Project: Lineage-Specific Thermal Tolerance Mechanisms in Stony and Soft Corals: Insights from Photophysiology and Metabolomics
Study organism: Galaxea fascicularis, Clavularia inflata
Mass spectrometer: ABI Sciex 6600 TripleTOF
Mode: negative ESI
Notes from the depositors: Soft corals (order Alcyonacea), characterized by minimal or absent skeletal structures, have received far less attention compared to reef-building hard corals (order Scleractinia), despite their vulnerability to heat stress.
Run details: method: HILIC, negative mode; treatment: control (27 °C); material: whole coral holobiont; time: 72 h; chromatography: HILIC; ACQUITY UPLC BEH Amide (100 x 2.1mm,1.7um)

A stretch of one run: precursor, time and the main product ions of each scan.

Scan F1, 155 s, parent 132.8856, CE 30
Strong, above 25% of base peak | 132.884
Weak, below 25% | 66.013

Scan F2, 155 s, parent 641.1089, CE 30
Strong, above 25% of base peak | 641.476 / 641.492

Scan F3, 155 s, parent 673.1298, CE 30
Strong, above 25% of base peak | 637.156 / 673.126
Weak, below 25% | 136.070 / 275.197 / 397.123 / 397.143 / 415.158 / 555.287 / 577.272 / 613.237 / 637.251

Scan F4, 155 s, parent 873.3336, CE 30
Strong, above 25% of base peak | 265.146 / 873.344
Weak, below 25% | 730.454 / 730.475 / 787.588

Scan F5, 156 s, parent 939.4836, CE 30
Strong, above 25% of base peak | 939.490
Weak, below 25% | 275.195 / 397.130 / 627.295 / 645.301 / 647.328 / 889.626 / 903.511 / 936.525

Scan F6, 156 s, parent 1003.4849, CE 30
Strong, above 25% of base peak | 92.928 / 939.488 / 967.481 / 967.515
Weak, below 25% | 94.926 / 379.120 / 878.284 / 1003.482

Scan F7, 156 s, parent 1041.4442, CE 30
Strong, above 25% of base peak | 130.888 / 643.174 / 967.495 / 1041.443
Weak, below 25% | 108.902 / 110.898 / 128.891 / 128.901 / 132.886 / 1009.484

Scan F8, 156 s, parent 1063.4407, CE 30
Strong, above 25% of base peak | 129.892 / 130.890 / 152.884 / 967.510 / 1027.487
Weak, below 25% | 128.890

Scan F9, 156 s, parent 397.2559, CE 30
Strong, above 25% of base peak | 95.049 / 197.955 / 199.110 / 267.112

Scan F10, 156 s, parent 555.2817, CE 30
Strong, above 25% of base peak | 555.284
Weak, below 25% | 225.006

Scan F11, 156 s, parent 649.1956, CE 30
Strong, above 25% of base peak | 613.225
Weak, below 25% | 356.994 / 531.159 / 531.177 / 535.171 / 607.183 / 611.180 / 611.205 / 643.165

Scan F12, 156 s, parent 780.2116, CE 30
Strong, above 25% of base peak | 645.155
Weak, below 25% | 607.191 / 730.570

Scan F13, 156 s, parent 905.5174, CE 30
Strong, above 25% of base peak | 249.185 / 275.203 / 397.129 / 397.142 / 647.321 / 655.327 / 905.507
Weak, below 25% | 249.172 / 379.115 / 379.138 / 649.308

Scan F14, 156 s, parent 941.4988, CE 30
Strong, above 25% of base peak | 941.504
Weak, below 25% | 655.332 / 905.519

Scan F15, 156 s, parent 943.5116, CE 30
Strong, above 25% of base peak | 943.514
Weak, below 25% | 883.534 / 907.530 / 941.505

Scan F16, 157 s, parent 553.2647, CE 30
Strong, above 25% of base peak | 553.269

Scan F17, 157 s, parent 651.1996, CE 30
Strong, above 25% of base peak | 531.168 / 607.185 / 613.234 / 615.228 / 643.162
Weak, below 25% | 356.986 / 358.989 / 563.172 / 613.216

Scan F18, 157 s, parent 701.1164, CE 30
Strong, above 25% of base peak | 92.928 / 643.172 / 661.163 / 701.122
Weak, below 25% | 547.172 / 589.191 / 638.144 / 663.151 / 665.110 / 665.147 / 665.193

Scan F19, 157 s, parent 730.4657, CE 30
Strong, above 25% of base peak | 730.463
Weak, below 25% | 239.166 / 267.201 / 293.162 / 311.188 / 494.228 / 614.237 / 680.444 / 712.451 / 728.141

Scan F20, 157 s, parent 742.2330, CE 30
Strong, above 25% of base peak | 134.047 / 531.166 / 607.183
Weak, below 25% | 563.196

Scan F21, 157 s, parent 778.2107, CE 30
Strong, above 25% of base peak | 643.157
Weak, below 25% | 607.181

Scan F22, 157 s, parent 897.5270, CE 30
Strong, above 25% of base peak | 897.533
Weak, below 25% | 397.128 / 607.333 / 633.321 / 643.173 / 651.356 / 861.519 / 861.564

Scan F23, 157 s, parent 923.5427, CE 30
Strong, above 25% of base peak | 923.550
Weak, below 25% | 633.344 / 887.574 / 897.534 / 920.599

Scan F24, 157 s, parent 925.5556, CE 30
Strong, above 25% of base peak | 925.561
Weak, below 25% | 887.579 / 889.589 / 923.557

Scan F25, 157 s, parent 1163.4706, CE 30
Strong, above 25% of base peak | 555.285 / 1163.474
Weak, below 25% | 925.556

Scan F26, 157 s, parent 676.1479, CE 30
Strong, above 25% of base peak | 519.178 / 531.154 / 617.121 / 638.109 / 640.161 / 659.146 / 676.156
Weak, below 25% | 134.049 / 564.162 / 596.194 / 608.120 / 623.186 / 638.160 / 640.183

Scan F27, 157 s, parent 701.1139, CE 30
Strong, above 25% of base peak | 92.929 / 607.123 / 643.162 / 701.110
Weak, below 25% | 531.162 / 561.188 / 582.112 / 607.098 / 607.162 / 607.190 / 625.069 / 627.279 / 629.163 / 665.182 / 665.227

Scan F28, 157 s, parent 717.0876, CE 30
Strong, above 25% of base peak | 607.177 / 643.153
Weak, below 25% | 531.173 / 665.444 / 681.102

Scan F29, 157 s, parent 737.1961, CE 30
Strong, above 25% of base peak | 643.138 / 643.164 / 701.170
Weak, below 25% | 128.892 / 129.019 / 531.176

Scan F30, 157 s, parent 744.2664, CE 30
Strong, above 25% of base peak | 134.048 / 533.172 / 609.181
Weak, below 25% | 135.049 / 532.169 / 565.187 / 608.210 / 609.204 / 609.250
